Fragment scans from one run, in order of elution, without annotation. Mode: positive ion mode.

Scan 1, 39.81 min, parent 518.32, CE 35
500.25=100.0 184.08=35.2

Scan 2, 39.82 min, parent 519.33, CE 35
501.32=100.0 184.13=42.7 500.37=40.4 185.20=9.0

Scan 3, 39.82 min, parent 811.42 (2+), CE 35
737.01=100.0 680.03=98.9 736.26=82.3 666.07=37.0 1164.43=29.2 1165.49=21.2 723.01=20.4 680.96=19.7 788.56=16.1 1221.46=14.6 1065.40=13.9 787.77=13.4 722.36=12.2 1222.49=10.9 727.72=10.6 1066.38=8.4 793.34=7.6 994.40=7.1 1166.48=6.7 794.04=6.6 667.03=5.0 308.25=4.9 671.50=4.7 995.48=4.7 1223.42=4.7

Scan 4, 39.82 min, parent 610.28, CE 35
397.22=100.0 448.14=97.0 577.26=25.4 449.28=21.7 398.19=20.0 195.08=15.4 365.15=14.9 436.16=13.8 368.14=11.1 236.15=9.7 578.33=8.4 366.22=4.5

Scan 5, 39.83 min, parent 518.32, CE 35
500.26=100.0 184.13=36.6

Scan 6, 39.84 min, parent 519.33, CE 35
501.29=100.0 184.11=44.0 500.31=33.1 185.14=7.9

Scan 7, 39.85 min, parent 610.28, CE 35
448.19=100.0 397.16=93.9 398.30=24.3 449.22=23.7 577.26=22.8 195.11=16.1 436.08=14.3 365.19=13.5 368.23=8.9 236.14=8.5 578.24=7.3 366.36=6.5

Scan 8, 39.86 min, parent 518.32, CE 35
500.27=100.0 184.18=40.4

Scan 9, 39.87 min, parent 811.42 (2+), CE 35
736.59=100.0 680.06=65.3 1164.47=17.2 722.63=16.8 1165.46=15.1 666.51=14.5 737.43=14.1 680.96=11.5 788.46=11.5 665.77=11.4 1221.49=8.6 793.19=8.1 1065.37=7.9 1222.48=7.6 787.75=6.7 728.06=6.2 1066.40=6.0 1166.45=5.1 994.31=4.7

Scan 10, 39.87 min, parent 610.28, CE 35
397.22=100.0 448.22=96.8 577.23=23.7 449.21=22.6 398.24=21.5 195.13=16.1 365.24=14.2 436.11=12.2 368.30=11.4 236.17=10.0 578.23=9.4 366.26=5.6

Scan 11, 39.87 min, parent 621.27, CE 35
561.23=100.0 593.27=28.7 589.20=7.5 562.27=6.6 533.24=5.7

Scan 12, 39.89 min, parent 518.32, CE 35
500.29=100.0 184.06=43.2

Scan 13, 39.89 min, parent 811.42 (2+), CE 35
736.93=100.0 680.06=88.9 736.26=57.3 666.05=32.3 1164.41=25.9 1165.48=24.6 680.94=24.1 722.70=22.8 788.45=21.2 1221.47=14.1 1222.45=12.6 1065.34=12.1 793.09=10.6 1066.45=10.6 787.77=9.8 727.67=7.8 994.38=7.7 1166.48=7.0 666.88=6.7 723.42=6.3 737.91=6.1 793.83=5.9 1223.41=5.4 728.54=5.2 308.26=4.1

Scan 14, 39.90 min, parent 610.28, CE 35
448.19=100.0 397.21=97.8 449.20=24.1 398.22=24.1 577.20=22.8 195.10=16.5 365.22=16.1 436.14=12.6 368.18=11.5 236.11=9.1 578.23=7.6 366.24=5.6

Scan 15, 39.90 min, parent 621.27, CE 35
561.23=100.0 593.26=29.7 589.23=9.5 533.28=6.4 562.26=5.8

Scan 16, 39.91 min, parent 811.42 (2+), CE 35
736.59=100.0 680.44=39.9 679.74=28.0 666.11=20.9 722.63=17.5 737.44=16.0 1164.58=15.3 788.07=14.2 1165.52=13.7 1222.46=8.1 1221.48=7.5 1065.43=6.7 728.01=5.7 793.14=5.6 723.55=5.6 1066.40=5.5 994.39=5.1 794.02=5.0 1223.64=4.7

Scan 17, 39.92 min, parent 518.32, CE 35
500.36=100.0 184.07=41.8

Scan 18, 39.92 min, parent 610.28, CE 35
448.19=100.0 397.19=95.8 398.23=23.2 449.29=23.1 577.18=21.8 195.11=18.7 365.20=16.0 436.09=13.9 368.21=10.9 236.20=9.8 578.22=8.7 366.23=4.9

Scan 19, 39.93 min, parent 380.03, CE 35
311.98=100.0 311.20=48.8 310.09=13.1

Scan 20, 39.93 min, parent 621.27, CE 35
561.24=100.0 593.28=29.0 589.12=8.5 562.30=7.5 533.20=6.3

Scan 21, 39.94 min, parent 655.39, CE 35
637.19=100.0 298.24=58.3 606.94=45.1 618.92=36.9 392.52=23.1 627.24=23.0 393.42=20.6 518.37=18.0 622.57=15.5 635.96=13.5 623.28=13.0 619.80=12.3 543.47=9.2 510.41=8.6 239.13=7.9 448.43=6.7 531.25=6.7 504.23=6.0 394.36=5.4

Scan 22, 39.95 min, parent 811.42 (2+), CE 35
736.57=100.0 680.03=62.4 666.04=23.6 1164.50=20.0 737.47=17.1 788.04=14.1 1165.47=12.3 1221.53=11.1 723.05=11.0 722.41=9.3 680.97=9.3 793.12=7.9 1065.39=7.5 727.66=7.2 1222.50=6.3 1066.46=5.3 994.30=4.7 1166.39=4.0

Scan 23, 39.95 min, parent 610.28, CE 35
448.19=100.0 397.21=88.3 577.28=21.2 449.22=20.8 398.20=19.8 195.13=18.5 365.18=13.8 436.12=12.0 368.22=8.9 236.14=8.5 578.30=7.7

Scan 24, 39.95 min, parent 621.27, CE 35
561.27=100.0 593.21=27.5 562.24=8.9 589.23=8.4 533.25=6.1

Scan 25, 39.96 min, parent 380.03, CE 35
311.99=100.0 311.21=45.3 309.97=8.1

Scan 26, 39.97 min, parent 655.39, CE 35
637.62=100.0 443.13=85.6 540.51=37.4 365.59=35.8 446.33=32.8 514.29=31.2 638.27=31.1 639.16=29.7 265.39=29.5 411.42=25.1 600.23=22.2 557.60=20.6 462.41=19.1 581.08=16.0 627.19=11.5

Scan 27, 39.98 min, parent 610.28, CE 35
397.25=100.0 448.16=97.4 449.13=25.7 398.23=24.1 577.20=23.6 195.10=19.2 365.20=14.1 436.16=13.0 368.10=9.4 236.13=9.1 578.24=9.0 366.26=6.3

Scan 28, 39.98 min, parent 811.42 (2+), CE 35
736.55=100.0 680.45=45.6 679.76=31.7 666.08=24.5 737.38=22.5 1164.51=19.1 722.67=17.7 1165.44=14.9 788.06=14.8 1222.50=9.7 1221.48=9.2 793.56=7.8 1065.34=7.3 1066.39=6.9 728.16=6.1 666.93=5.8 994.42=5.4 1166.43=4.2

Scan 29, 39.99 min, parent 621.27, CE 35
561.26=100.0 593.26=29.3 589.16=8.8 562.24=7.9 533.20=6.7

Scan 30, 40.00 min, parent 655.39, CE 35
637.51=100.0 567.64=84.9 636.70=62.8 373.85=47.9 386.15=43.5 217.11=39.2 605.22=35.6 448.49=31.8 620.17=31.8 418.71=26.9 323.45=16.8 595.35=13.2 553.14=13.2 437.37=13.2 533.38=12.0 443.30=11.9

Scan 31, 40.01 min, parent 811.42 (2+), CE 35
680.04=100.0 736.96=99.1 736.19=68.6 666.06=34.0 1164.45=29.8 1165.46=20.6 723.01=20.1 680.93=19.7 788.39=14.5 1221.47=13.7 1065.30=12.6 793.59=11.8 787.78=11.2 1222.46=10.9 1066.48=10.9 727.63=10.3 722.28=9.5 994.48=9.1 1166.51=7.5 728.49=6.2 666.86=6.0 789.00=5.7 995.52=5.3 308.17=5.2 792.68=4.3 1223.45=4.1

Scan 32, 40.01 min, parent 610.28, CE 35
397.20=100.0 448.17=98.5 398.23=25.4 449.22=24.0 577.21=23.1 195.21=18.3 365.22=13.9 436.14=11.9 368.18=11.7 236.13=10.7 578.19=8.9 366.30=4.2

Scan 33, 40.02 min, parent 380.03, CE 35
312.00=100.0 311.19=31.8 310.14=8.4

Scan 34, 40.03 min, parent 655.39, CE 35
627.35=100.0 637.28=70.3 635.73=59.2 347.04=50.1 518.28=49.1 623.23=45.2 619.41=42.5 448.07=28.1 624.18=26.6 505.13=26.4

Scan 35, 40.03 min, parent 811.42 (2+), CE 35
736.53=100.0 680.02=69.0 666.14=23.3 1164.44=23.1 722.59=19.4 737.40=18.6 788.07=16.4 680.91=12.8 1165.50=12.6 1065.37=10.8 1221.47=10.5 793.06=9.3 1222.46=8.3 728.15=6.2 1066.42=5.8 794.03=5.1 994.35=4.9 666.95=4.5 1166.49=4.3

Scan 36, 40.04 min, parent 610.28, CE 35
448.22=100.0 397.19=95.9 449.26=29.1 398.22=24.3 577.25=22.1 195.11=16.1 436.08=14.2 365.21=13.4 368.17=12.6 236.13=10.5 578.24=8.6 366.23=4.2

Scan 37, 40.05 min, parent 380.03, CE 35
311.93=100.0 311.09=42.6 309.99=9.6

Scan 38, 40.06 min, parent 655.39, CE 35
637.10=100.0 595.42=53.6 443.25=50.3 543.44=47.7 514.59=40.9 446.03=39.1 437.18=39.1 596.47=34.4 255.31=31.0 400.05=30.7 609.20=27.1 623.47=24.7 229.08=20.8 323.00=20.8 347.09=17.1 413.13=16.2 582.00=14.4 410.27=14.3 540.22=12.5

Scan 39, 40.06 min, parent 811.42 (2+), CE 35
736.53=100.0 680.05=72.7 666.06=23.9 1164.41=20.4 737.49=14.2 1165.41=13.0 723.04=11.7 680.94=11.1 788.56=10.3 1065.45=10.0 1221.44=9.4 722.34=8.4 787.74=8.3 793.16=7.9 1222.44=5.8 727.70=5.5 1066.42=5.1 994.38=4.8 667.00=4.6

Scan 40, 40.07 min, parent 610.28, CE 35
448.19=100.0 397.20=99.0 577.21=24.7 449.26=24.5 398.19=23.5 195.14=18.8 365.19=14.1 436.10=12.8 368.24=11.6 236.16=8.8 578.30=8.4 366.24=5.3

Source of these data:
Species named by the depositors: Spinacia oleracea
Instrument: LTQ-FT (Thermo Fisher Scientific)
Sample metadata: cultivar: Kurohaminstarland; organism: Spinacia oleracea; treatment: UV cut film
